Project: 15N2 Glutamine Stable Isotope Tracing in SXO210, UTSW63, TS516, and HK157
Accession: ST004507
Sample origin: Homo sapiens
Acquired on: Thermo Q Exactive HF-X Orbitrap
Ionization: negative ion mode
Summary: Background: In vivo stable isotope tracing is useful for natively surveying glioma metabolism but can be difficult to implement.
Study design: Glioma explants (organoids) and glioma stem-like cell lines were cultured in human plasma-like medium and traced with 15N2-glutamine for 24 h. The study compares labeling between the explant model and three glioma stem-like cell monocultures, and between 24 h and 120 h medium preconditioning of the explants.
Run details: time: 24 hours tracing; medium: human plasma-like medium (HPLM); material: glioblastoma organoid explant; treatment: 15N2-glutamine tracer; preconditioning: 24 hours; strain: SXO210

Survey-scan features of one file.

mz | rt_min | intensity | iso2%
136.863 | 6.77 | 6.8e4 | -
128.959 | 6.77 | 5.9e4 | -
146.908 | 6.77 | 5.7e4 | -
165.015 | 6.77 | 4.9e4 | -
89.009 | 6.77 | 4.9e4 | -
118.041 | 6.77 | 4.7e4 | -
142.975 | 6.79 | 5.8e5 | -
210.038 | 6.79 | 1.9e5 | -
91.004 | 6.79 | 1.4e5 | -
256.086 | 6.79 | 1.2e5 | -
184.028 | 6.79 | 5.3e4 | -
524.938 | 6.79 | 4.4e4 | -
144.974 | 6.79 | 4.2e4 | -
162.077 | 6.81 | 6.5e4 | -
319.094 | 6.81 | 6.4e4 | -
150.017 | 6.81 | 5.6e4 | -
259.073 | 6.81 | 4.7e4 | -
155.071 | 6.81 | 4.2e4 | -
156.998 | 6.83 | 6.6e4 | -
436.975 | 6.85 | 8.0e4 | -
305.023 | 6.85 | 7.3e4 | -
232.975 | 6.87 | 2.1e5 | -
232.924 | 6.87 | 1.8e5 | -
283.028 | 6.87 | 8.7e4 | -
165.022 | 6.87 | 7.1e4 | -
254.961 | 6.87 | 4.0e4 | -
299.006 | 6.89 | 3.2e5 | -
202.026 | 6.89 | 1.2e5 | -
71.014 | 6.89 | 8.0e4 | -
236.971 | 6.89 | 7.8e4 | -
231.978 | 6.89 | 7.1e4 | -
216.997 | 6.89 | 5.9e4 | -
600.924 | 6.89 | 4.5e4 | -
396.983 | 6.90 | 1.1e5 | -
463.012 | 6.90 | 7.7e4 | -
365.031 | 6.90 | 5.6e4 | -
132.982 | 6.92 | 3.4e5 | -
158.989 | 6.92 | 2.7e5 | -
256.995 | 6.92 | 1.9e5 | -
119.036 | 6.92 | 1.8e5 | -
141.048 | 6.92 | 1.7e5 | -
370.946 | 6.92 | 3.8e4 | -
119.011 | 6.94 | 1.3e5 | -
278.986 | 6.94 | 6.7e4 | -
456.995 | 6.94 | 4.4e4 | -
223.020 | 6.96 | 2.7e5 | -
119.033 | 6.96 | 2.6e5 | -
127.003 | 6.96 | 1.5e5 | -
345.015 | 6.96 | 7.3e4 | -
314.980 | 6.96 | 7.0e4 | -
502.947 | 6.96 | 6.6e4 | -
124.004 | 6.96 | 6.5e4 | -
226.954 | 6.96 | 6.1e4 | -
217.063 | 6.96 | 4.7e4 | -
157.027 | 6.96 | 4.2e4 | -
147.030 | 6.98 | 8.7e4 | -
387.026 | 6.98 | 4.1e4 | -
146.046 | 7.00 | 1.2e5 | -
262.955 | 7.02 | 3.2e5 | -
124.991 | 7.02 | 1.4e5 | -
226.003 | 7.02 | 4.5e4 | -
105.019 | 7.04 | 6.5e5 | -
114.019 | 7.04 | 2.6e5 | -
137.035 | 7.04 | 2.6e5 | -
93.046 | 7.04 | 6.7e4 | -
144.030 | 7.04 | 6.4e4 | -
215.023 | 7.04 | 6.0e4 | -
128.010 | 7.04 | 5.8e4 | -
180.066 | 7.06 | 2.0e5 | -
201.113 | 7.06 | 1.3e5 | -
157.062 | 7.06 | 1.2e5 | -
241.108 | 7.06 | 5.2e4 | -
102.020 | 7.08 | 5.1e5 | -
140.986 | 7.08 | 3.0e5 | -
106.041 | 7.12 | 3.3e5 | -
155.037 | 7.12 | 4.1e4 | -
146.966 | 7.14 | 1.2e5 | -
165.058 | 7.14 | 1.1e5 | -
147.030 | 7.14 | 9.0e4 | -
119.031 | 7.14 | 8.5e4 | -
410.987 | 7.14 | 5.6e4 | -
360.932 | 7.16 | 1.2e5 | -
102.056 | 7.16 | 1.1e5 | -
124.051 | 7.16 | 4.3e4 | -
205.867 | 7.16 | 3.9e4 | -
100.040 | 7.18 | 4.2e4 | -
270.942 | 7.18 | 4.2e4 | -
141.049 | 7.19 | 1.2e5 | -
227.165 | 7.19 | 4.0e4 | -
136.007 | 7.21 | 1.8e5 | -
220.082 | 7.21 | 5.4e4 | -
144.975 | 7.21 | 4.3e4 | -
342.882 | 7.21 | 3.9e4 | -
180.088 | 7.23 | 5.0e5 | -
257.019 | 7.23 | 5.2e4 | -
99.045 | 7.23 | 4.8e4 | -
181.009 | 7.25 | 2.8e5 | -
246.981 | 7.25 | 2.5e5 | -
159.041 | 7.25 | 8.8e4 | -
173.082 | 7.25 | 5.7e4 | -
181.071 | 7.27 | 1.4e5 | -
224.040 | 7.27 | 6.2e4 | -
216.087 | 7.27 | 4.9e4 | -
178.815 | 7.27 | 4.4e4 | -
236.953 | 7.27 | 4.1e4 | -
235.953 | 7.29 | 3.6e5 | -
228.018 | 7.29 | 2.0e5 | -
122.022 | 7.29 | 2.0e5 | -
212.835 | 7.29 | 1.6e5 | -
214.833 | 7.29 | 1.6e5 | -
192.088 | 7.29 | 1.5e5 | -
197.852 | 7.29 | 7.8e4 | -
141.021 | 7.29 | 7.7e4 | -
267.010 | 7.29 | 5.6e4 | -
173.056 | 7.29 | 3.9e4 | -
99.007 | 7.31 | 5.3e5 | -
135.971 | 7.31 | 2.3e5 | -
119.059 | 7.31 | 1.6e5 | -
142.996 | 7.31 | 1.3e5 | -
195.855 | 7.31 | 7.4e4 | -
87.047 | 7.31 | 4.9e4 | -
181.091 | 7.31 | 4.9e4 | -
87.010 | 7.31 | 4.7e4 | -
276.936 | 7.31 | 4.3e4 | -
83.025 | 7.33 | 6.7e5 | -
109.041 | 7.33 | 4.8e5 | -
165.059 | 7.33 | 2.9e5 | -
91.030 | 7.33 | 2.2e5 | -
95.025 | 7.33 | 1.4e5 | -
147.030 | 7.33 | 1.3e5 | -
118.041 | 7.33 | 1.2e5 | -
155.038 | 7.33 | 9.6e4 | -
122.035 | 7.33 | 9.6e4 | -
195.044 | 7.33 | 8.1e4 | -
82.030 | 7.33 | 7.4e4 | -
125.035 | 7.33 | 6.4e4 | -
97.041 | 7.33 | 5.5e4 | -
243.087 | 7.33 | 5.1e4 | -
99.006 | 7.35 | 6.5e5 | -
225.286 | 7.35 | 1.5e5 | -
183.974 | 7.35 | 1.1e5 | -
313.931 | 7.35 | 8.6e4 | -
141.019 | 7.35 | 7.5e4 | -
239.140 | 7.35 | 5.9e4 | -
209.024 | 7.35 | 5.5e4 | -
356.898 | 7.35 | 5.2e4 | -
216.830 | 7.35 | 5.1e4 | -
129.030 | 7.35 | 4.2e4 | -
132.030 | 7.37 | 2.0e5 | -
121.004 | 7.37 | 1.0e5 | -
221.024 | 7.37 | 7.8e4 | -
362.906 | 7.37 | 7.0e4 | -
297.243 | 7.37 | 6.8e4 | -
179.014 | 7.37 | 6.1e4 | -
152.002 | 7.39 | 4.3e5 | -
127.076 | 7.39 | 2.2e5 | -
192.051 | 7.39 | 1.8e5 | -
113.061 | 7.39 | 7.5e4 | -
149.045 | 7.39 | 6.3e4 | -
522.886 | 7.39 | 5.8e4 | -
286.953 | 7.39 | 5.2e4 | -
165.058 | 7.41 | 3.7e5 | -
164.979 | 7.41 | 2.8e5 | -
299.026 | 7.41 | 6.9e4 | -
101.080 | 7.41 | 4.5e4 | -
162.020 | 7.41 | 4.3e4 | -
212.979 | 7.41 | 3.8e4 | -
77.040 | 7.43 | 8.4e4 | -
139.984 | 7.43 | 7.3e4 | -
217.108 | 7.43 | 5.3e4 | -
133.992 | 7.43 | 5.1e4 | -
139.999 | 7.43 | 5.0e4 | -
124.007 | 7.45 | 1.5e5 | -
158.970 | 7.45 | 1.2e5 | -
326.187 | 7.45 | 8.3e4 | -
218.919 | 7.45 | 7.4e4 | -
233.154 | 7.45 | 6.3e4 | -
221.082 | 7.45 | 6.2e4 | -
165.040 | 7.45 | 5.0e4 | -
179.056 | 7.46 | 1.7e5 | -
100.985 | 7.46 | 1.1e5 | -
140.002 | 7.46 | 1.0e5 | -
177.040 | 7.46 | 8.3e4 | -
538.860 | 7.46 | 7.3e4 | -
374.920 | 7.46 | 5.6e4 | -
164.980 | 7.48 | 4.0e5 | -
340.924 | 7.48 | 1.4e5 | -
239.077 | 7.48 | 8.7e4 | -
196.983 | 7.48 | 7.6e4 | -
283.029 | 7.48 | 7.0e4 | -
176.826 | 7.50 | 2.3e5 | -
298.886 | 7.50 | 1.9e5 | -
173.831 | 7.50 | 1.2e5 | -
114.980 | 7.50 | 8.5e4 | -
122.976 | 7.50 | 7.6e4 | -
171.831 | 7.50 | 7.3e4 | -
101.042 | 7.50 | 4.3e4 | -
165.015 | 7.52 | 2.8e5 | -
283.191 | 7.52 | 6.1e4 | -
340.203 | 7.52 | 5.8e4 | -
176.983 | 7.52 | 4.5e4 | -
199.097 | 7.52 | 4.3e4 | -
300.883 | 7.54 | 2.5e5 | -
137.996 | 7.54 | 1.3e5 | -
221.800 | 7.54 | 8.4e4 | -
123.020 | 7.54 | 7.9e4 | -
223.798 | 7.54 | 7.9e4 | -
173.045 | 7.54 | 7.2e4 | -
358.880 | 7.54 | 5.0e4 | -
141.030 | 7.54 | 4.9e4 | -
358.946 | 7.54 | 4.4e4 | -
456.857 | 7.56 | 8.0e4 | -
330.902 | 7.56 | 4.4e4 | -
239.059 | 7.58 | 1.2e5 | -
172.915 | 7.58 | 9.5e4 | -
124.004 | 7.58 | 8.9e4 | -
94.963 | 7.58 | 6.4e4 | -
174.955 | 7.60 | 4.6e5 | -
254.961 | 7.60 | 2.0e5 | -
292.946 | 7.60 | 1.8e5 | -
233.978 | 7.60 | 1.4e5 | -
314.928 | 7.60 | 8.0e4 | -
208.878 | 7.60 | 7.0e4 | -
94.998 | 7.60 | 5.7e4 | -
227.092 | 7.60 | 5.1e4 | -
141.056 | 7.60 | 4.9e4 | -
273.883 | 7.60 | 4.5e4 | -
310.902 | 7.62 | 4.3e5 | -
165.058 | 7.62 | 4.3e5 | -
131.046 | 7.62 | 1.6e5 | -
155.947 | 7.62 | 1.5e5 | -
418.901 | 7.62 | 1.1e5 | -
338.984 | 7.62 | 9.6e4 | -
144.975 | 7.62 | 8.3e4 | -
311.901 | 7.62 | 8.2e4 | -
505.135 | 7.62 | 6.3e4 | -
434.875 | 7.62 | 5.4e4 | -
92.025 | 7.62 | 5.2e4 | -
264.906 | 7.62 | 5.1e4 | -
361.007 | 7.62 | 4.7e4 | -
160.949 | 7.62 | 4.0e4 | -
135.030 | 7.64 | 2.4e5 | -
154.950 | 7.64 | 1.0e5 | -
156.994 | 7.64 | 8.6e4 | -
79.957 | 7.64 | 8.5e4 | -
440.883 | 7.64 | 7.1e4 | -
115.015 | 7.64 | 5.4e4 | -
169.087 | 7.64 | 5.0e4 | -
414.875 | 7.64 | 4.8e4 | -
215.023 | 7.64 | 4.7e4 | -
137.986 | 7.66 | 5.5e5 | -
164.980 | 7.66 | 5.2e5 | -
325.184 | 7.66 | 4.8e5 | -
165.023 | 7.66 | 4.2e5 | -
130.062 | 7.66 | 3.2e5 | -
140.986 | 7.66 | 2.5e5 | -
242.080 | 7.66 | 1.8e5 | -
147.030 | 7.66 | 1.5e5 | -
297.153 | 7.66 | 1.3e5 | -
173.000 | 7.66 | 9.6e4 | -
188.021 | 7.66 | 8.9e4 | -
172.916 | 7.66 | 8.8e4 | -
312.172 | 7.66 | 8.6e4 | -
96.960 | 7.66 | 8.2e4 | -
101.026 | 7.66 | 7.5e4 | -
441.224 | 7.66 | 6.7e4 | -
220.916 | 7.66 | 6.2e4 | -
329.124 | 7.66 | 4.5e4 | -
112.015 | 7.66 | 4.4e4 | -
293.175 | 7.66 | 4.3e4 | -
156.001 | 7.68 | 5.9e5 | -
194.906 | 7.68 | 5.3e5 | -
139.007 | 7.68 | 2.4e5 | -
316.116 | 7.68 | 2.3e5 | -
272.883 | 7.68 | 1.7e5 | -
212.065 | 7.68 | 1.7e5 | -
215.056 | 7.68 | 1.6e5 | -
77.040 | 7.68 | 1.3e5 | -
302.881 | 7.68 | 1.2e5 | -
289.995 | 7.68 | 1.1e5 | -
355.010 | 7.68 | 1.1e5 | -
172.953 | 7.68 | 9.6e4 | -
179.014 | 7.68 | 7.0e4 | -
262.909 | 7.68 | 6.9e4 | -
102.028 | 7.68 | 5.9e4 | -
312.899 | 7.68 | 5.8e4 | -
270.898 | 7.68 | 5.3e4 | -
97.029 | 7.68 | 4.6e4 | -
245.043 | 7.69 | 5.8e5 | -
265.148 | 7.69 | 5.1e5 | -
165.015 | 7.69 | 5.0e5 | -
118.051 | 7.69 | 4.7e5 | -
137.940 | 7.69 | 4.0e5 | -
178.072 | 7.69 | 2.2e5 | -
95.980 | 7.69 | 2.2e5 | -
173.831 | 7.69 | 1.5e5 | -
96.977 | 7.69 | 1.2e5 | -
293.891 | 7.69 | 1.0e5 | -
195.906 | 7.69 | 8.7e4 | -
292.016 | 7.69 | 7.7e4 | -
485.134 | 7.69 | 6.0e4 | -
139.938 | 7.69 | 5.2e4 | -
218.963 | 7.69 | 5.1e4 | -
292.891 | 7.71 | 5.0e5 | -
311.168 | 7.71 | 4.6e5 | -
76.970 | 7.71 | 4.4e5 | -
339.200 | 7.71 | 2.2e5 | -
370.868 | 7.71 | 1.6e5 | -
165.007 | 7.71 | 1.5e5 | -
191.056 | 7.71 | 1.4e5 | -
288.997 | 7.71 | 1.0e5 | -
165.040 | 7.71 | 9.8e4 | -
270.935 | 7.71 | 8.6e4 | -
141.048 | 7.71 | 6.6e4 | -
184.938 | 7.71 | 5.4e4 | -
116.972 | 7.73 | 4.7e5 | -
165.016 | 7.73 | 3.6e5 | -
118.969 | 7.73 | 2.0e5 | -
212.786 | 7.75 | 2.3e5 | -
316.880 | 7.75 | 1.1e5 | -
96.977 | 7.75 | 9.4e4 | -
297.972 | 7.75 | 7.6e4 | -
214.783 | 7.77 | 3.0e5 | -
216.780 | 7.77 | 3.0e5 | -
171.832 | 7.77 | 2.1e5 | -
330.861 | 7.77 | 2.0e5 | -
255.881 | 7.77 | 9.6e4 | -
169.834 | 7.79 | 6.0e5 | -
140.071 | 7.79 | 3.9e5 | -
184.061 | 7.79 | 2.0e5 | -
171.831 | 7.79 | 1.4e5 | -
253.883 | 7.79 | 9.7e4 | -
138.860 | 7.79 | 6.8e4 | -
233.155 | 7.79 | 5.2e4 | -
165.060 | 7.81 | 6.6e5 | -
260.918 | 7.81 | 6.4e5 | -
74.025 | 7.81 | 5.9e5 | -
380.905 | 7.81 | 5.9e5 | -
136.863 | 7.81 | 4.9e5 | -
277.931 | 7.81 | 3.5e5 | -
440.872 | 7.81 | 3.3e5 | -
77.040 | 7.81 | 3.2e5 | -
208.878 | 7.81 | 3.0e5 | -
152.884 | 7.81 | 2.8e5 | -
163.840 | 7.81 | 2.6e5 | -
196.065 | 7.81 | 2.6e5 | -
181.966 | 7.81 | 2.5e5 | -
150.886 | 7.81 | 2.2e5 | -
208.929 | 7.81 | 2.1e5 | -
225.283 | 7.81 | 1.7e5 | -
208.940 | 7.81 | 1.6e5 | -
357.915 | 7.81 | 1.5e5 | -
166.860 | 7.81 | 1.5e5 | -
126.003 | 7.81 | 1.3e5 | -
221.066 | 7.81 | 1.1e5 | -
242.985 | 7.81 | 1.0e5 | -
343.995 | 7.81 | 9.0e4 | -
150.948 | 7.81 | 7.7e4 | -
154.087 | 7.81 | 6.6e4 | -
123.020 | 7.81 | 6.1e4 | -
139.051 | 7.81 | 5.8e4 | -
127.076 | 7.81 | 5.3e4 | -
311.912 | 7.83 | 6.2e5 | -
102.019 | 7.83 | 5.6e5 | -
144.869 | 7.83 | 4.6e5 | -
234.931 | 7.83 | 3.4e5 | -
434.892 | 7.83 | 3.4e5 | -
302.928 | 7.83 | 3.2e5 | -
356.915 | 7.83 | 3.0e5 | -
112.015 | 7.83 | 1.2e5 | -
297.243 | 7.83 | 7.4e4 | -
253.942 | 7.85 | 3.3e5 | -
94.995 | 7.85 | 2.9e5 | -
176.961 | 7.85 | 1.5e5 | -
233.934 | 7.85 | 1.2e5 | -
96.987 | 7.87 | 5.9e5 | -
187.097 | 7.87 | 4.8e5 | -
140.976 | 7.87 | 2.6e5 | -
195.976 | 7.87 | 1.5e5 | -
89.970 | 7.87 | 1.1e5 | -
390.886 | 7.87 | 5.4e4 | -
112.985 | 7.89 | 6.8e5 | -
72.993 | 7.89 | 6.1e5 | -
131.035 | 7.89 | 4.3e5 | -
145.050 | 7.89 | 3.9e5 | -
155.005 | 7.89 | 3.4e5 | -
174.964 | 7.89 | 3.3e5 | -
144.992 | 7.89 | 3.1e5 | -
118.992 | 7.89 | 3.0e5 | -
143.035 | 7.89 | 3.0e5 | -
159.066 | 7.89 | 2.5e5 | -
96.952 | 7.89 | 2.1e5 | -
87.973 | 7.89 | 2.0e5 | -
142.051 | 7.89 | 1.9e5 | -
80.975 | 7.89 | 1.9e5 | -
193.979 | 7.89 | 1.3e5 | -
192.958 | 7.89 | 8.7e4 | -
172.098 | 7.89 | 7.4e4 | -
125.946 | 7.89 | 6.9e4 | -
170.082 | 7.89 | 6.2e4 | -
